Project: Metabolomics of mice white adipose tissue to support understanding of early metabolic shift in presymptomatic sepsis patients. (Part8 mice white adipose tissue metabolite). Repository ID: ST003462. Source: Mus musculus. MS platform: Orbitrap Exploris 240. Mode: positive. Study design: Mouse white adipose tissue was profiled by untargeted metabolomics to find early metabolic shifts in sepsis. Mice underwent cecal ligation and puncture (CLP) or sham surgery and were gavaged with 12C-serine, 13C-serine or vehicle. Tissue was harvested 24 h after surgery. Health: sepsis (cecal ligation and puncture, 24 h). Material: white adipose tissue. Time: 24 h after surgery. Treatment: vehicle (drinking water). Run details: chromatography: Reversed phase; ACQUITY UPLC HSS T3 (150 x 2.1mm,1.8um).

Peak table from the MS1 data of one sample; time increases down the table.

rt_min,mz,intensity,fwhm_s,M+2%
6.53,652.694,2.2e5,3,-
6.54,366.202,7.4e5,6,-
6.54,790.393,7.1e5,4,-
6.54,423.225,6.2e5,3,-
6.54,717.898,4.1e5,3,-
6.54,491.285,3.8e5,4,-
6.54,174.149,3.8e5,3,-
6.54,641.364,3.5e5,3,-
6.54,909.504,3.2e5,3,-
6.54,718.415,2.6e5,5,-
6.54,644.346,2.4e5,6,-
6.54,643.857,2.2e5,3,-
6.55,657.430,1.5e6,3,-
6.55,682.380,1.1e6,3,-
6.55,633.320,8.3e5,3,-
6.55,671.382,7.8e5,3,-
6.55,360.213,7.7e5,3,-
6.55,682.129,6.4e5,3,-
6.55,633.520,6.4e5,3,-
6.55,444.318,4.7e5,5,-
6.55,413.253,4.1e5,3,-
6.55,388.184,3.4e5,5,-
6.55,633.120,3.3e5,3,-
6.55,682.876,3.3e5,3,-
6.55,788.413,3.1e5,3,-
6.55,405.214,2.5e5,11,-
6.55,475.264,1.9e5,3,-
6.56,345.213,1.1e6,3,-
6.56,458.334,6.9e5,3,-
6.56,468.251,6.8e5,3,-
6.56,503.324,5.3e5,3,-
6.56,367.195,5.0e5,3,-
6.56,439.266,3.6e5,5,-
6.56,640.022,2.3e5,3,-
6.57,334.177,1.8e6,3,-
6.57,757.242,1.8e6,3,-
6.57,233.149,1.6e6,3,-
6.57,631.036,1.5e6,3,-
6.57,757.042,1.4e6,3,-
6.57,416.232,1.4e6,3,-
6.57,757.444,1.2e6,3,-
6.57,478.272,1.1e6,3,-
6.57,326.148,9.4e5,3,-
6.57,631.537,8.1e5,3,-
6.57,591.385,8.0e5,3,-
6.57,630.870,7.5e5,3,-
6.57,757.643,7.5e5,3,-
6.57,541.032,6.7e5,3,-
6.57,756.841,6.2e5,3,-
6.57,946.051,4.9e5,3,-
6.57,541.176,4.6e5,3,-
6.57,946.301,4.3e5,3,-
6.57,624.876,3.6e5,3,-
6.57,356.159,3.5e5,4,-
6.57,674.354,3.3e5,3,-
6.57,403.255,3.2e5,3,-
6.57,594.350,3.2e5,3,-
6.57,706.873,2.5e5,4,-
6.57,748.406,2.3e5,5,-
6.57,689.399,2.1e5,3,-
6.58,332.218,1.7e6,3,-
6.58,260.160,1.6e6,4,-
6.58,354.200,7.5e5,3,-
6.58,282.142,7.2e5,5,-
6.58,656.348,5.5e5,3,-
6.58,687.877,4.2e5,4,-
6.58,201.123,3.9e5,4,-
6.58,364.189,3.9e5,3,-
6.58,565.334,3.5e5,3,-
6.58,742.836,3.1e5,3,-
6.58,415.253,1.9e5,4,-
6.59,359.211,1.7e6,3,-
6.59,318.202,9.3e5,3,-
6.59,327.137,7.2e5,3,-
6.59,610.325,6.8e5,3,-
6.59,295.165,6.5e5,3,-
6.59,698.357,6.1e5,3,-
6.59,717.415,5.6e5,3,-
6.59,708.412,5.1e5,3,-
6.59,694.720,4.8e5,3,-
6.59,478.300,4.8e5,3,-
6.59,187.108,3.6e5,3,-
6.59,402.734,3.4e5,3,-
6.59,517.315,3.2e5,5,-
6.60,399.260,1.4e6,3,-
6.60,690.374,1.3e6,3,-
6.60,489.275,1.2e6,2,-
6.60,324.189,1.2e6,3,-
6.60,558.832,8.3e5,3,-
6.60,500.765,7.6e5,3,-
6.60,171.113,6.9e5,3,-
6.60,601.606,6.5e5,3,-
6.60,511.793,6.2e5,3,-
6.60,616.340,6.2e5,3,-
6.60,647.825,6.0e5,3,-
6.60,794.900,5.6e5,4,-
6.60,383.723,5.1e5,3,-
6.60,661.351,5.0e5,3,-
6.60,557.827,4.3e5,3,-
6.60,646.410,4.2e5,3,-
6.60,636.122,3.4e5,3,-
6.60,429.267,3.4e5,5,-
6.60,346.234,3.0e5,7,-
6.60,706.144,2.1e5,3,-
6.61,433.748,1.6e6,3,-
6.61,256.166,1.4e6,3,-
6.61,257.150,1.4e6,3,-
6.61,358.174,1.2e6,3,-
6.61,650.706,1.2e6,3,-
6.61,393.213,1.1e6,3,-
6.61,418.209,1.1e6,2,-
6.61,296.158,1.1e6,3,-
6.61,510.939,1.1e6,3,-
6.61,368.161,8.6e5,3,-
6.61,644.909,7.9e5,3,-
6.61,288.192,7.7e5,3,-
6.61,430.276,7.6e5,3,-
6.61,756.396,7.4e5,3,-
6.61,490.287,5.9e5,3,-
6.61,765.906,5.8e5,3,-
6.61,247.144,5.5e5,3,-
6.61,680.411,5.4e5,4,-
6.61,760.417,5.1e5,3,-
6.61,331.989,4.7e5,3,-
6.61,670.414,4.5e5,3,-
6.61,716.895,4.2e5,4,-
6.61,634.392,4.0e5,3,-
6.61,670.386,3.7e5,3,-
6.61,310.174,3.5e5,5,-
6.61,695.722,3.4e5,3,-
6.61,782.440,2.9e5,3,-
6.61,362.210,2.8e5,6,-
6.61,804.763,2.8e5,5,-
6.61,416.250,2.6e5,11,-
6.61,729.381,2.5e5,3,-
6.61,751.405,2.4e5,4,-
6.63,574.651,7.3e5,4,-
6.63,518.801,7.0e5,2,-
6.63,659.756,6.4e5,3,-
6.63,255.132,5.9e5,4,-
6.63,581.334,5.4e5,3,-
6.63,478.266,5.2e5,3,-
6.63,187.096,3.7e5,3,-
6.63,824.750,3.1e5,7,-
6.63,739.429,2.7e5,3,-
6.63,171.102,2.4e5,5,-
6.63,407.229,2.3e5,6,-
6.63,415.195,2.1e5,3,-
6.63,411.222,1.9e5,3,-
6.64,671.446,1.3e6,3,-
6.64,553.659,7.4e5,3,-
6.64,591.355,4.8e5,3,-
6.64,586.339,4.8e5,3,-
6.64,680.360,4.4e5,6,-
6.64,409.730,4.2e5,3,-
6.64,527.823,4.1e5,4,-
6.64,634.134,2.5e5,3,-
6.64,586.006,1.9e5,3,-
6.65,377.146,1.8e6,3,-
6.65,359.229,1.7e6,3,-
6.65,556.811,7.5e5,3,-
6.65,669.001,6.5e5,3,-
6.65,628.345,5.3e5,3,-
6.65,583.848,4.9e5,3,-
6.65,627.344,4.7e5,2,-
6.65,436.737,4.5e5,3,-
6.65,777.795,4.5e5,2,-
6.65,778.462,3.8e5,3,-
6.65,548.987,3.5e5,3,-
6.65,381.211,3.3e5,7,-
6.65,613.341,2.4e5,3,-
6.65,461.259,2.1e5,3,-
6.66,635.351,1.5e6,3,-
6.66,642.373,1.4e6,3,-
6.66,212.118,1.4e6,3,-
6.66,646.349,1.2e6,3,-
6.66,318.202,9.0e5,3,-
6.66,665.022,8.6e5,3,-
6.66,395.227,7.4e5,4,-
6.66,350.206,7.2e5,3,-
6.66,389.240,4.4e5,5,-
6.66,668.874,3.7e5,3,-
6.66,694.905,2.9e5,3,-
6.66,518.310,2.7e5,4,-
6.66,926.205,2.3e5,3,-
6.67,346.197,1.0e6,3,-
6.67,598.657,9.4e5,3,-
6.67,203.139,8.2e5,3,-
6.67,604.985,7.9e5,3,-
6.67,584.305,7.3e5,3,-
6.67,437.240,6.5e5,3,-
6.67,338.205,5.6e5,6,-
6.67,382.245,5.1e5,5,-
6.67,322.176,3.0e5,3,-
6.67,213.160,2.8e5,7,-
6.67,392.218,2.6e5,4,-
6.67,403.255,2.0e5,3,-
6.68,715.924,1.6e6,3,-
6.68,238.099,1.6e6,3,-
6.68,697.376,1.3e6,3,-
6.68,385.760,1.2e6,3,-
6.68,477.618,9.1e5,3,-
6.68,290.150,8.9e5,3,-
6.68,692.001,8.8e5,3,-
6.68,691.800,8.1e5,3,-
6.68,546.674,6.2e5,3,-
6.68,534.311,5.8e5,3,-
6.68,692.203,5.0e5,3,-
6.68,504.296,4.6e5,3,-
6.68,466.272,4.5e5,3,-
6.68,597.846,3.1e5,5,-
6.68,676.159,2.8e5,3,-
6.68,674.352,2.7e5,5,-
6.69,86.096,1.5e6,3,-
6.69,685.907,1.3e6,3,-
6.69,267.134,1.2e6,3,-
6.69,360.213,1.1e6,3,-
6.69,601.356,8.9e5,4,-
6.69,146.118,8.4e5,3,-
6.69,611.991,5.8e5,3,-
6.69,438.751,5.6e5,3,-
6.69,239.137,5.5e5,3,-
6.69,626.021,4.4e5,3,-
6.69,795.424,4.2e5,5,-
6.69,914.874,3.9e5,3,-
6.69,416.229,3.7e5,3,-
6.69,757.381,3.7e5,3,-
6.69,612.660,3.4e5,3,-
6.69,487.289,2.6e5,5,-
6.69,576.668,2.6e5,3,-
6.69,185.128,2.0e5,4,-
6.70,263.139,1.8e6,3,-
6.70,654.840,1.5e6,3,-
6.70,872.449,1.5e6,3,-
6.70,700.389,1.3e6,4,-
6.70,221.111,1.1e6,3,-
6.70,360.195,1.0e6,3,-
6.70,692.373,9.6e5,3,-
6.70,654.589,8.6e5,3,-
6.70,375.130,8.5e5,3,-
6.70,776.409,6.3e5,3,-
6.70,681.362,6.2e5,3,-
6.70,582.811,6.0e5,3,-
6.70,655.341,5.7e5,3,-
6.70,906.958,5.2e5,3,-
6.70,724.718,4.4e5,3,-
6.70,583.061,4.4e5,3,-
6.71,326.179,1.8e6,3,-
6.71,674.051,1.3e6,3,-
6.71,651.350,1.1e6,3,22
6.71,336.138,9.0e5,3,-
6.71,556.796,7.3e5,3,-
6.71,354.200,6.7e5,4,-
6.71,793.921,6.5e5,3,-
6.71,617.296,5.2e5,3,-
6.71,506.041,5.1e5,3,-
6.71,375.203,4.7e5,3,-
6.71,423.738,4.3e5,3,-
6.71,554.811,3.6e5,5,-
6.71,732.410,3.5e5,4,-
6.71,508.780,3.4e5,3,-
6.71,725.569,2.3e5,4,-
6.71,483.647,1.9e5,4,-
6.71,185.117,1.9e5,3,-
6.73,617.333,1.3e6,3,-
6.73,677.370,1.2e6,3,-
6.73,297.142,7.5e5,3,-
6.73,490.795,6.6e5,3,-
6.73,412.210,6.0e5,3,-
6.73,269.147,5.8e5,3,-
6.73,721.419,5.8e5,2,-
6.73,491.046,4.7e5,3,-
6.73,527.815,4.6e5,4,-
6.73,654.057,4.2e5,3,-
6.73,73.065,3.6e5,5,-
6.73,167.107,3.2e5,9,-
6.73,729.912,3.1e5,6,-
6.73,723.395,3.1e5,3,-
6.73,442.266,2.7e5,3,-
6.73,702.719,2.5e5,4,-
6.73,309.181,2.3e5,3,-
6.74,687.404,1.3e6,3,-
6.74,407.265,1.0e6,5,-
6.74,527.791,7.9e5,3,-
6.74,357.214,7.0e5,3,-
6.74,275.113,6.2e5,6,-
6.74,713.423,6.1e5,3,-
6.74,877.456,5.1e5,3,-
6.74,186.149,4.7e5,3,-
6.74,417.234,4.4e5,5,-
6.74,394.197,4.0e5,4,-
6.74,658.344,3.9e5,3,-
6.74,723.804,3.6e5,3,-
6.74,710.439,3.6e5,3,-
6.74,310.150,2.8e5,4,-
6.74,710.384,2.7e5,9,-
6.74,223.154,2.6e5,12,-
6.74,524.830,2.3e5,3,-
6.74,663.865,2.1e5,3,-
6.74,393.756,2.1e5,3,-
6.75,263.142,1.4e6,2,-
6.75,387.297,1.1e6,3,-
6.75,352.187,9.7e5,3,-
6.75,366.202,5.5e5,5,-
6.75,380.218,5.2e5,5,-
6.75,421.244,4.7e5,3,-
6.75,699.383,4.4e5,3,-
6.75,707.882,4.2e5,7,-
6.75,573.306,3.6e5,3,-
6.75,685.695,3.4e5,5,-
6.75,641.318,2.1e5,4,-
6.76,243.170,1.6e6,3,-
6.76,591.314,1.3e6,3,-
6.76,474.942,1.1e6,3,-
6.76,514.793,1.0e6,3,-
6.76,336.192,8.5e5,3,-
6.76,584.320,8.0e5,3,-
6.76,405.215,6.9e5,3,-
6.76,709.383,6.6e5,4,-
6.76,180.102,5.7e5,3,-
6.76,707.947,5.6e5,3,-
6.76,340.260,5.0e5,3,-
6.76,358.174,4.9e5,3,-
6.76,132.102,4.0e5,5,-
6.76,206.154,3.8e5,3,-
6.76,701.898,3.7e5,3,-
6.76,665.129,3.5e5,5,-
6.76,529.280,2.7e5,3,-
6.76,488.272,2.3e5,6,-
6.76,107.085,2.1e5,4,-
6.77,301.152,1.9e6,4,-
6.77,676.939,1.1e6,3,-
6.77,86.096,9.3e5,3,-
6.77,580.825,7.6e5,3,-
6.77,708.010,7.6e5,2,-
6.77,636.337,3.9e5,4,-
6.77,731.545,3.8e5,3,-
6.77,166.086,2.8e5,5,-
6.77,143.107,2.1e5,16,-
6.77,117.091,2.1e5,9,-
6.77,380.182,2.1e5,4,-
6.78,281.150,1.1e6,3,-
6.78,362.208,9.6e5,3,-
6.78,435.272,9.3e5,4,-
6.78,429.271,7.7e5,3,-
6.78,364.239,5.5e5,3,-
6.78,635.017,5.1e5,3,-
6.78,625.034,4.1e5,4,-
6.78,532.329,3.5e5,3,-
6.78,233.102,3.3e5,5,-
6.78,315.105,2.9e5,4,-
6.78,827.477,2.4e5,5,-
6.78,660.879,2.3e5,4,-
6.78,665.223,1.9e5,3,-
6.79,530.331,1.7e6,3,-
6.79,685.947,5.8e5,3,-
6.79,193.143,4.7e5,5,-
6.79,834.479,3.3e5,6,-
6.79,399.239,3.3e5,3,-
6.80,271.109,1.1e6,2,-
6.80,522.305,1.1e6,3,-
6.80,423.258,9.5e5,3,-
6.80,595.849,8.7e5,3,-
6.80,346.234,5.7e5,3,-
6.80,394.234,5.6e5,3,-
6.80,480.261,4.8e5,3,-
6.80,685.979,4.4e5,3,-
6.80,689.663,3.7e5,3,-
6.80,738.947,3.6e5,3,-
6.80,744.410,3.0e5,4,-
6.80,694.388,2.7e5,5,-
6.81,352.221,1.8e6,3,-
6.81,277.156,1.4e6,3,-
6.81,691.877,6.4e5,3,-
6.81,199.144,5.6e5,3,-
6.81,834.765,4.3e5,3,-
6.81,501.304,3.9e5,5,-
6.81,488.308,3.8e5,4,-
6.81,203.139,3.1e5,3,-
6.81,465.271,2.3e5,5,-
6.81,872.081,2.3e5,3,-
6.81,665.403,1.9e5,4,-
6.82,318.181,1.8e6,6,-
6.82,520.835,5.9e5,3,-
6.82,780.823,3.4e5,3,-
6.82,455.227,2.5e5,4,-
6.84,338.205,1.6e6,3,-
6.84,608.385,1.3e6,3,-
6.84,495.239,1.1e6,3,-
6.84,411.200,1.0e6,3,-
6.84,433.245,7.0e5,5,-
6.84,185.128,6.7e5,3,-
6.84,673.590,5.0e5,4,-
6.84,407.266,4.9e5,5,-
6.84,428.797,4.8e5,3,-
6.84,697.399,4.2e5,3,-
6.84,417.271,3.6e5,4,-
6.84,721.887,3.2e5,5,-
6.84,673.390,3.0e5,8,-
6.84,780.572,2.1e5,3,-
